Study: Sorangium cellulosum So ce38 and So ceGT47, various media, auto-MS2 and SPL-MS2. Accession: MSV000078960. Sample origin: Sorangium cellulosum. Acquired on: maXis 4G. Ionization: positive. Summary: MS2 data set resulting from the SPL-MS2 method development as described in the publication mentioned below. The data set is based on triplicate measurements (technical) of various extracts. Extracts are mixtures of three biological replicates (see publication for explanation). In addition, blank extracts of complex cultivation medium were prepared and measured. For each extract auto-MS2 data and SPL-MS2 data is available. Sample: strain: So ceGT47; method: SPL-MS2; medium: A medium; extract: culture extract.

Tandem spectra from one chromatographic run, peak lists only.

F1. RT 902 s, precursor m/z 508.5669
mz	INTENSITY
377.2684	0.05
369.3284	0.05
368.3242	0.34
367.3202	1.00
355.2815	0.06
337.3293	0.07
336.3257	0.17

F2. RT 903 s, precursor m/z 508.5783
mz	INTENSITY
441.3042	0.06
377.2642	0.09
369.3230	0.09
368.3224	0.25
367.3202	1.00
355.2855	0.11
339.2903	0.12
337.2769	0.07
336.3256	0.11
263.2375	0.10

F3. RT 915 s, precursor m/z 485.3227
mz	INTENSITY
485.3217	1.00
464.3505	0.04
463.3423	0.16
445.3286	0.07
424.3234	0.04
423.3216	0.10

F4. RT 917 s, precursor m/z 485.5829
mz	INTENSITY
424.3275	0.93
423.3224	1.00

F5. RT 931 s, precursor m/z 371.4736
mz	INTENSITY
285.1858	0.12
257.1530	0.23
247.1704	0.08
245.1533	0.07
239.1440	0.08
229.1594	0.16
218.1256	0.19
217.1227	1.00
215.1431	0.08
213.1635	0.08
211.1478	0.07
201.1626	0.12
201.1257	0.09
199.1111	0.08
197.1333	0.14
173.1330	0.09
171.1183	0.15
165.0534	0.13

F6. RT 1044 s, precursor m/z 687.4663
mz	INTENSITY
685.4616	0.08
643.5056	0.06
549.5139	0.07
548.5104	0.28
547.5074	1.00
396.2578	0.06
395.2554	0.24
307.2801	0.05
306.2803	0.10
305.2847	0.06
279.2707	0.06
263.2372	0.04
249.2580	0.06
173.0227	0.06

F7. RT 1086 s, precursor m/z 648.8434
mz	INTENSITY
607.5007	0.04
606.4952	0.05
605.4883	0.12
511.4978	0.05
510.4952	0.33
509.4915	1.00
383.2553	0.08
279.2685	0.04
270.2889	0.05
269.2842	0.10
268.2635	0.10

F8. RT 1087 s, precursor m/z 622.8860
mz	INTENSITY
581.4797	0.09
580.4768	0.44
579.4741	1.00
481.4996	0.19
383.2535	0.12
370.2423	0.08
369.2392	0.26
365.2435	0.13
285.2787	0.25
271.2634	0.46
270.2880	0.25
269.2839	0.76
256.2721	0.26
255.2680	0.66
242.2566	0.08
241.2525	0.11
211.2417	0.07
197.2259	0.10

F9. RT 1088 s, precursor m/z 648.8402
mz	INTENSITY
606.4897	0.09
605.4896	0.16
580.4769	0.05
579.4750	0.06
511.4990	0.04
510.4943	0.34
509.4926	1.00
395.2539	0.05
383.2541	0.09
297.2781	0.04
285.2769	0.07
277.2163	0.06
270.2886	0.07
269.2842	0.08
268.2632	0.10
211.2416	0.04

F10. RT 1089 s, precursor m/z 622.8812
mz	INTENSITY
581.4779	0.15
580.4764	0.46
579.4733	1.00
482.4982	0.11
481.4966	0.18
370.2396	0.17
369.2397	0.36
365.2430	0.17
351.2303	0.11
289.2754	0.09
285.2773	0.37
272.2664	0.10
271.2637	0.40
270.2873	0.19
269.2838	0.97
256.2712	0.27
255.2681	0.99
180.0422	0.09

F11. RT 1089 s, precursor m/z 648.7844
mz	INTENSITY
606.4907	0.09
605.4890	0.23
579.4742	0.06
511.4989	0.06
510.4941	0.34
509.4916	1.00
426.2938	0.05
395.2512	0.06
384.2592	0.05
383.2575	0.13
285.2802	0.06
283.2626	0.04
281.2879	0.05
277.2139	0.07
270.2876	0.05
269.2839	0.20
268.2630	0.07
255.2701	0.07

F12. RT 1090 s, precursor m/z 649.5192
mz	INTENSITY
623.5172	0.10
622.5139	0.16
607.4946	0.08
606.4921	0.18
605.4893	0.45
511.4959	0.07
510.4941	0.51
509.4915	1.00
426.2963	0.07
392.2878	0.05
391.2838	0.09
383.2549	0.13
365.3098	0.05
285.2786	0.08
279.2698	0.11
269.2840	0.15
268.2631	0.17
263.2726	0.06

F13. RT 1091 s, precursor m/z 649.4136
mz	INTENSITY
623.5185	0.06
622.5167	0.20
606.4896	0.09
605.4896	0.22
511.4974	0.10
510.4946	0.30
509.4916	1.00
391.2865	0.09
383.2526	0.04
339.2881	0.04
285.2771	0.05
280.2695	0.05
279.2738	0.07
270.2871	0.05
269.2836	0.21
268.2645	0.09
211.2410	0.04
179.1814	0.05

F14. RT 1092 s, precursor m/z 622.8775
mz	INTENSITY
581.4792	0.11
580.4779	0.25
579.4717	0.78
482.4989	0.07
481.4957	0.07
383.2550	0.09
369.2390	0.28
365.2423	0.09
285.2779	0.17
272.2648	0.08
271.2636	0.29
270.2873	0.14
269.2838	0.53
256.2710	0.12
255.2681	1.00
241.2519	0.05
227.2362	0.05
180.0430	0.06

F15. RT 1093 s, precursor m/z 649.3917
mz	INTENSITY
607.5001	0.08
606.4955	0.18
605.4869	0.23
579.4746	0.05
511.4987	0.07
510.4953	0.38
509.4916	1.00
395.2567	0.06
383.2554	0.09
285.2768	0.05
279.2666	0.06
277.2185	0.09
269.2840	0.32
268.2645	0.14
267.2658	0.05
261.2567	0.06

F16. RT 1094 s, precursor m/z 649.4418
mz	INTENSITY
647.4868	0.05
623.5195	0.11
622.5164	0.14
607.4925	0.06
606.4896	0.13
605.4899	0.27
511.4999	0.09
510.4956	0.33
509.4920	1.00
383.2564	0.07
285.2794	0.05
281.2890	0.08
279.2696	0.11
270.2842	0.05
269.2836	0.15
268.2642	0.09
225.2205	0.06
173.0214	0.05

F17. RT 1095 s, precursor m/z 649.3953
mz	INTENSITY
623.5125	0.10
622.5155	0.19
606.4930	0.13
605.4869	0.28
511.4966	0.11
510.4935	0.45
509.4916	1.00
395.2564	0.07
383.2539	0.12
365.2434	0.06
285.2802	0.08
280.2688	0.05
279.2686	0.14
270.2899	0.06
269.2832	0.20
268.2628	0.08
225.2204	0.05

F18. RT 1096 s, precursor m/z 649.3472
mz	INTENSITY
623.5184	0.11
622.5147	0.20
607.4959	0.04
606.4898	0.11
605.4870	0.32
511.4973	0.04
510.4940	0.37
509.4910	1.00
413.2640	0.04
395.2516	0.09
383.2549	0.10
285.2782	0.08
281.2800	0.04
279.2670	0.09
269.2832	0.19
268.2677	0.05
267.2695	0.04
261.2559	0.05

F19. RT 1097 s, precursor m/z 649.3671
mz	INTENSITY
647.4843	0.06
636.5339	0.05
623.5175	0.17
622.5148	0.33
607.4929	0.06
606.4901	0.12
605.4877	0.31
603.4605	0.05
510.4949	0.45
509.4913	1.00
395.2509	0.07
383.2510	0.09
297.2764	0.06
285.2785	0.07
279.2691	0.07
269.2817	0.17
268.2634	0.16
165.1623	0.05

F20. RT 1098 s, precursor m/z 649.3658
mz	INTENSITY
623.5198	0.06
622.5170	0.13
606.4918	0.25
605.4890	0.31
511.4954	0.07
510.4946	0.44
509.4916	1.00
395.2546	0.13
384.2630	0.06
383.2557	0.10
365.2441	0.11
338.3403	0.07
285.2778	0.08
283.2608	0.06
279.2667	0.05
270.2886	0.07
269.2842	0.40
268.2639	0.14

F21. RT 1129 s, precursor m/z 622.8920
mz	INTENSITY
581.4760	0.07
580.4774	0.39
579.4737	1.00
482.4986	0.09
481.4953	0.15
383.2537	0.12
370.2413	0.06
369.2398	0.22
365.2431	0.12
285.2790	0.20
271.2633	0.38
270.2870	0.10
269.2836	0.66
256.2710	0.13
255.2683	0.73
227.2372	0.06
197.2263	0.07
180.0426	0.08

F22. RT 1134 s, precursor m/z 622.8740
mz	INTENSITY
580.4744	0.34
579.4721	0.99
525.5416	0.07
481.4925	0.12
383.2549	0.12
370.2434	0.07
369.2389	0.28
366.2501	0.08
365.2455	0.22
285.2794	0.31
272.2668	0.07
271.2629	0.32
270.2871	0.17
269.2835	0.90
256.2723	0.15
255.2682	1.00
227.2407	0.07
197.2259	0.09

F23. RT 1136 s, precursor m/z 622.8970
mz	INTENSITY
581.4818	0.12
580.4778	0.35
579.4738	0.80
481.4965	0.21
383.2556	0.11
369.2392	0.29
365.2426	0.12
285.2782	0.32
271.2628	0.37
270.2858	0.14
269.2837	0.74
256.2717	0.28
255.2676	1.00
253.2529	0.09
241.2529	0.09
227.2377	0.14
197.2266	0.10
155.0091	0.08

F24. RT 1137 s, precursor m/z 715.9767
mz	INTENSITY
577.5515	0.08
576.5535	0.15
576.5365	0.20
576.5056	0.16
575.5582	0.37
575.5044	0.29
574.5546	1.00
573.5383	0.15
572.5403	0.12
557.5455	0.24
556.5432	0.53
554.5265	0.10
509.4878	0.07
348.3255	0.28
337.2752	0.08
304.3001	0.35
287.2729	0.08
263.2379	0.10

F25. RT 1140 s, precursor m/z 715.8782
mz	INTENSITY
697.5609	0.08
577.5547	0.08
576.5613	0.16
575.5570	0.48
575.5018	0.18
574.5535	1.00
573.5407	0.08
572.5386	0.21
571.4863	0.08
557.5479	0.15
556.5427	0.54
554.5286	0.09
349.3282	0.09
348.3246	0.24
305.3033	0.11
304.2992	0.52
287.2720	0.08
270.2787	0.08

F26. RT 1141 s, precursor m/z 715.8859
mz	INTENSITY
697.5595	0.08
577.5506	0.06
576.5598	0.09
575.5582	0.39
575.5007	0.12
574.5538	1.00
573.5411	0.05
572.5398	0.12
571.4870	0.06
558.5475	0.07
557.5474	0.29
556.5431	0.61
554.5283	0.06
350.3061	0.06
349.3266	0.06
348.3256	0.31
305.3018	0.14
304.2998	0.51

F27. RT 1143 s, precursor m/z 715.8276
mz	INTENSITY
697.5609	0.06
654.5208	0.05
577.5469	0.06
576.5593	0.10
575.5574	0.42
575.5027	0.05
574.5543	1.00
573.5387	0.04
572.5364	0.06
557.5461	0.28
556.5430	0.54
349.3302	0.08
348.3255	0.30
305.3034	0.10
304.2995	0.37
294.2791	0.06
287.2724	0.04
270.2792	0.04

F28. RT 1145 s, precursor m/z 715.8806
mz	INTENSITY
697.5612	0.09
654.5186	0.04
576.5608	0.11
575.5587	0.37
574.5546	1.00
572.5359	0.05
558.5515	0.05
557.5465	0.18
556.5439	0.60
349.3276	0.08
348.3254	0.23
305.3022	0.11
304.2992	0.39
294.2798	0.04
287.2726	0.05

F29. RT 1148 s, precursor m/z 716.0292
mz	INTENSITY
697.5621	0.07
654.5228	0.05
576.5602	0.07
575.5574	0.36
574.5539	1.00
558.5492	0.05
557.5462	0.16
556.5432	0.47
349.3299	0.07
348.3251	0.24
305.3026	0.08
304.2993	0.35
287.2728	0.04

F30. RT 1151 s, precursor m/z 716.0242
mz	INTENSITY
698.5640	0.04
697.5607	0.06
654.5188	0.05
576.5599	0.08
575.5575	0.38
574.5549	1.00
558.5491	0.05
557.5463	0.22
556.5435	0.50
349.3289	0.06
348.3253	0.26
305.3023	0.07
304.2998	0.30

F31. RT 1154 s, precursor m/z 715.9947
mz	INTENSITY
697.5615	0.05
654.5200	0.05
576.5610	0.08
575.5581	0.46
574.5540	1.00
558.5480	0.05
557.5465	0.26
556.5432	0.57
349.3291	0.10
348.3253	0.30
305.3021	0.09
304.2995	0.42
294.2790	0.05

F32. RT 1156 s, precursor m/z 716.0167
mz	INTENSITY
697.5649	0.07
654.5191	0.06
576.5598	0.12
575.5576	0.37
574.5546	1.00
558.5494	0.06
557.5460	0.29
556.5438	0.57
349.3279	0.09
348.3255	0.28
305.3029	0.08
304.2995	0.40
287.2711	0.05

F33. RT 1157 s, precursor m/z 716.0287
mz	INTENSITY
697.5594	0.08
654.5204	0.06
576.5608	0.10
575.5574	0.40
574.5546	1.00
557.5463	0.26
556.5436	0.57
349.3275	0.08
348.3257	0.25
305.3017	0.09
304.3001	0.32
294.2795	0.05
287.2714	0.05

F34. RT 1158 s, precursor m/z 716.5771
mz	INTENSITY
697.5637	0.08
654.5178	0.05
576.5601	0.07
575.5576	0.45
574.5542	1.00
558.5497	0.09
557.5468	0.25
556.5438	0.53
349.3289	0.07
348.3256	0.22
305.3032	0.09
304.2993	0.39
294.2792	0.04

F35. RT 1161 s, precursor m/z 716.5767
mz	INTENSITY
698.5624	0.04
697.5627	0.09
654.5193	0.06
577.5608	0.06
576.5598	0.13
575.5570	0.59
574.5540	1.00
558.5498	0.04
557.5468	0.29
556.5430	0.69
349.3275	0.08
348.3250	0.28
305.3026	0.15
304.2987	0.49
287.2710	0.07

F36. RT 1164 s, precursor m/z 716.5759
mz	INTENSITY
698.5671	0.05
697.5624	0.08
655.5203	0.04
654.5220	0.06
637.5347	0.05
636.5319	0.09
576.5601	0.12
575.5582	0.49
575.4999	0.07
574.5538	1.00
557.5472	0.25
556.5444	0.53
349.3288	0.09
348.3250	0.27
339.2867	0.04
305.3026	0.12
304.2991	0.39
262.2538	0.10

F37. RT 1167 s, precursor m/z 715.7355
mz	INTENSITY
697.5602	0.07
636.5286	0.09
576.5616	0.07
575.5574	0.32
575.5012	0.08
574.5546	1.00
558.5475	0.06
557.5474	0.22
556.5439	0.50
534.4861	0.07
516.4770	0.10
348.3246	0.27
339.2902	0.07
305.3020	0.07
304.2990	0.39
287.2724	0.06
263.2569	0.08
262.2524	0.38

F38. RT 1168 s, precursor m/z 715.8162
mz	INTENSITY
697.5622	0.06
637.5361	0.07
636.5325	0.11
577.5529	0.06
576.5614	0.09
575.5568	0.35
575.5026	0.09
574.5541	1.00
557.5462	0.17
556.5429	0.47
534.4880	0.06
516.4752	0.08
349.3288	0.09
348.3253	0.24
339.2879	0.07
305.3035	0.05
304.2993	0.29
262.2525	0.18

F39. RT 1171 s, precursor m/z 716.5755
mz	INTENSITY
698.5641	0.05
697.5606	0.10
654.5200	0.05
637.5322	0.07
636.5301	0.15
576.5600	0.12
576.5042	0.06
575.5569	0.45
575.5017	0.11
574.5544	1.00
558.5491	0.06
557.5466	0.23
556.5441	0.51
349.3304	0.08
348.3257	0.34
305.3021	0.14
304.3000	0.35
262.2529	0.06

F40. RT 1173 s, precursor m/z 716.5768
mz	INTENSITY
697.5642	0.11
655.5237	0.07
577.5585	0.07
576.5593	0.07
575.5580	0.49
575.5018	0.08
574.5542	1.00
557.5475	0.29
556.5435	0.78
534.4855	0.13
516.4778	0.12
349.3303	0.10
348.3254	0.31
305.3012	0.17
304.2995	0.51
287.2718	0.09
263.2557	0.13
262.2531	0.51

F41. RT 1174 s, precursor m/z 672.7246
mz	INTENSITY
670.4727	0.19
655.4409	0.26
654.4404	0.18
653.4406	0.35
637.5332	0.46
636.5311	1.00
622.5059	0.19
494.3868	0.19
467.3699	0.19
391.2457	0.26
385.2945	0.30
367.2467	0.18
340.2923	0.27
339.2891	0.20
335.2230	0.35
313.2717	0.27
239.2365	0.30
229.1431	0.24

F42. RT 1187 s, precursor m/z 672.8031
mz	INTENSITY
637.5326	0.13
636.5307	0.30
533.4808	0.12
532.4774	0.56
531.4750	1.00
306.2763	0.05
279.2639	0.04
278.2484	0.08
277.2157	0.05

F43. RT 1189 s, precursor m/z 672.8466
mz	INTENSITY
637.5330	0.08
636.5306	0.28
533.4865	0.07
532.4780	0.42
531.4753	1.00
278.2467	0.05
277.2157	0.05
227.1297	0.05

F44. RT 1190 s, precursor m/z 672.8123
mz	INTENSITY
637.5318	0.08
636.5316	0.15
608.5594	0.04
533.4856	0.08
532.4781	0.43
531.4757	1.00
351.2517	0.08
306.2770	0.05
279.2690	0.04
278.2467	0.06
227.1268	0.09

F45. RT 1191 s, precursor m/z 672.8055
mz	INTENSITY
637.5341	0.07
636.5305	0.15
533.4803	0.09
532.4784	0.37
531.4749	1.00
351.2487	0.07
341.3034	0.05
339.2838	0.04
335.2169	0.06
279.2672	0.04
278.2496	0.05
261.2576	0.04
227.1279	0.06

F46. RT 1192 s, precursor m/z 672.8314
mz	INTENSITY
636.5317	0.17
533.4838	0.11
532.4790	0.45
531.4755	1.00
278.2480	0.07
251.2348	0.05
227.1290	0.05

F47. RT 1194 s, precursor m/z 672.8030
mz	INTENSITY
658.5158	0.05
637.5339	0.05
636.5304	0.19
622.5084	0.05
533.4842	0.10
532.4789	0.35
531.4750	1.00
355.2802	0.04
333.2025	0.05
306.2777	0.04
278.2482	0.08

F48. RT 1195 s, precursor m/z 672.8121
mz	INTENSITY
637.5265	0.09
636.5312	0.22
533.4828	0.06
532.4800	0.52
531.4760	1.00
333.2044	0.06
279.2708	0.07
278.2458	0.07
227.1313	0.06

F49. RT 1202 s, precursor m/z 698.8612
mz	INTENSITY
696.9508	0.07
636.5320	0.21
559.5085	0.11
558.4935	0.39
557.4920	1.00
556.5071	0.07
538.5039	0.05
395.2546	0.06
304.2647	0.08
279.2673	0.07

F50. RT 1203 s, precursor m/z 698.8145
mz	INTENSITY
672.4899	0.04
637.5365	0.11
636.5313	0.18
560.5365	0.07
559.5022	0.06
558.4932	0.38
557.4922	1.00
556.5133	0.09
538.4962	0.05
304.2612	0.06
261.2573	0.04

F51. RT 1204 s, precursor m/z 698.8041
mz	INTENSITY
637.5358	0.07
636.5289	0.13
560.5342	0.06
559.4958	0.14
558.4944	0.48
557.4914	1.00
556.5063	0.06
538.4971	0.05
305.2671	0.05
304.2600	0.06

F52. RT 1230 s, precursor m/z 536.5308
mz	INTENSITY
534.4554	0.15
533.4539	0.20
503.1087	0.06
417.0364	0.10
416.0351	0.17
415.0346	0.28
360.0268	0.05
355.0659	0.05
344.9759	0.07
341.0173	0.20
327.9648	0.05
326.9635	0.13
299.0622	0.22
283.0490	0.15
282.0516	0.28
281.0510	1.00
223.0635	0.07
221.0833	0.06

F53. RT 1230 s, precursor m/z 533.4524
mz	INTENSITY
533.4508	0.59
503.1066	0.13
416.0391	0.07
415.0339	0.44
359.0280	0.08
344.9730	0.10
342.0192	0.06
341.0189	0.09
326.9649	0.18
300.0635	0.05
299.0623	0.20
282.0511	0.16
281.0508	1.00
223.0625	0.08
221.0834	0.11
